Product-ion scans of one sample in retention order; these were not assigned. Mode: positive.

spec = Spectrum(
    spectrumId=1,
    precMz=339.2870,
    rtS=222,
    ions=[(135.0801, 125), (173.0957, 321), (209.1195, 48), (337.2299, 50), (339.2866, 999)]
)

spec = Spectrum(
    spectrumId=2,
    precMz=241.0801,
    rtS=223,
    ions=[(105.0528, 13), (105.0712, 20), (106.0634, 71), (107.0721, 26), (109.0116, 16), (122.0091, 13), (124.0208, 88), (132.0690, 22), (134.9789, 13), (136.0221, 26), (147.9506, 27), (149.0181, 144), (150.0240, 14), (162.9731, 43), (163.9825, 13), (180.9828, 25), (206.0836, 13), (207.0876, 17), (214.0631, 14), (225.0477, 110), (226.0561, 74), (227.0601, 17), (239.0602, 20), (239.2489, 26), (241.0803, 999)]
)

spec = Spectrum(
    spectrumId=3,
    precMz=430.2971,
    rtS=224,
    ions=[(107.0476, 135), (129.0694, 42), (132.0904, 43), (133.0628, 54), (135.0802, 620), (140.0530, 132), (161.0953, 72), (173.1340, 42), (209.1170, 999), (210.1322, 64), (265.1814, 193), (292.2317, 47), (310.2385, 82), (341.1717, 42), (355.2238, 44), (387.2303, 51), (412.2870, 110), (413.0762, 56), (413.2956, 70), (430.2951, 126)]
)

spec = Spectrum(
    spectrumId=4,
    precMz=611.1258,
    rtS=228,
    ions=[(98.0051, 54), (121.0612, 53), (140.0528, 999), (141.0541, 152), (153.0456, 86), (157.0779, 105), (183.0573, 197), (189.0244, 51), (235.0900, 58), (252.9933, 128), (254.9894, 122), (256.9864, 50), (409.0697, 172), (410.0657, 52), (411.0638, 153), (412.0676, 76), (413.0662, 76), (417.0690, 55), (453.0575, 97), (455.0590, 66), (457.0464, 51), (591.1178, 49), (593.1246, 44), (593.2969, 58), (594.1066, 48), (609.1282, 307), (609.4043, 46), (611.1250, 289)]
)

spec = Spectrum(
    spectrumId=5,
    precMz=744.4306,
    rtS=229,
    ions=[(109.1035, 64), (201.1248, 35), (288.1661, 59), (380.2206, 53), (397.1846, 58), (398.2376, 95), (399.2360, 36), (423.2565, 34), (744.4304, 999)]
)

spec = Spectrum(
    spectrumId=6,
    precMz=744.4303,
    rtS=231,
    ions=[(316.1649, 30), (348.1842, 21), (380.2168, 37), (381.2317, 31), (387.1995, 54), (397.1825, 52), (423.2635, 72), (424.2545, 21), (437.1923, 88), (742.4301, 21), (744.4297, 999)]
)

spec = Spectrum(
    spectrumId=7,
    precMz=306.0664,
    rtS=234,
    ions=[(98.0056, 71), (99.0126, 73), (124.0751, 38), (125.0312, 67), (140.0530, 999), (141.0566, 106), (142.0498, 77), (152.9455, 56), (157.0749, 84), (183.0600, 87), (253.1037, 56), (270.0041, 48), (287.0765, 168), (288.0814, 87), (306.0692, 125)]
)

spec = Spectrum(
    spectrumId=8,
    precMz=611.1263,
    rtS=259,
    ions=[(98.0039, 49), (140.0528, 999), (141.0559, 97), (142.0486, 75), (145.0625, 23), (153.0460, 52), (155.0458, 22), (181.0421, 155), (182.0425, 23), (183.0582, 85), (189.0228, 57), (191.0180, 59), (217.0181, 46), (219.0133, 40), (252.9942, 74), (254.9908, 141), (256.9891, 38), (268.0053, 60), (270.0020, 34), (272.0048, 24), (409.0644, 73), (411.0627, 66), (413.0592, 39), (591.1157, 53), (592.1165, 34), (593.1182, 59), (609.1273, 338), (611.1259, 369)]
)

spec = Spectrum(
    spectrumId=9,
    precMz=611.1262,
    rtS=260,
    ions=[(98.0059, 20), (117.0689, 32), (125.0307, 32), (140.0529, 999), (141.0554, 103), (142.0494, 75), (146.0686, 24), (153.0470, 43), (157.0763, 21), (163.0314, 20), (181.0416, 85), (183.0573, 68), (185.0222, 25), (189.0223, 58), (191.0200, 32), (217.0207, 26), (252.9945, 58), (254.9909, 86), (256.9892, 48), (270.0009, 24), (409.0682, 37), (411.0615, 52), (413.0582, 23), (591.1193, 45), (593.1152, 43), (595.1133, 23), (609.1291, 223), (611.1264, 208)]
)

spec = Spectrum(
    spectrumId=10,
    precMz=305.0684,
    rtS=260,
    ions=[(98.0051, 56), (99.0129, 61), (124.9717, 33), (125.0279, 35), (126.0366, 20), (137.0455, 31), (140.0527, 999), (141.0560, 101), (142.0486, 31), (183.0573, 42), (232.0244, 46), (236.0417, 20), (248.7471, 30), (268.0032, 28), (270.0200, 25), (287.0800, 171), (287.7024, 21), (288.0794, 199), (289.0778, 70), (305.0680, 107)]
)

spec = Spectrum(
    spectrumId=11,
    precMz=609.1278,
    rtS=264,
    ions=[(98.0039, 60), (140.0529, 999), (142.0472, 61), (145.0656, 98), (153.0455, 131), (157.0804, 51), (181.0414, 83), (183.0552, 213), (235.0995, 109), (252.9949, 131), (254.9939, 144), (324.0446, 51), (409.0632, 185), (411.0597, 72), (452.0441, 77), (555.1436, 50), (573.1584, 95), (591.1189, 157), (593.1152, 140), (595.1014, 67), (609.1285, 517)]
)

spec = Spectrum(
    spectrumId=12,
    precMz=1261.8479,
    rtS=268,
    ions=[(641.9945, 24), (642.4204, 999), (642.5669, 19), (643.4242, 531), (644.4254, 108), (648.0643, 16)]
)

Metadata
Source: Cyanobacteria
Acquired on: maXis
Study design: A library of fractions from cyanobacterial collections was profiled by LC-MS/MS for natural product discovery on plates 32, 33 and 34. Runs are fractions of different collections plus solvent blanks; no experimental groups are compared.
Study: Cyanobacteria Plate 32 33 34
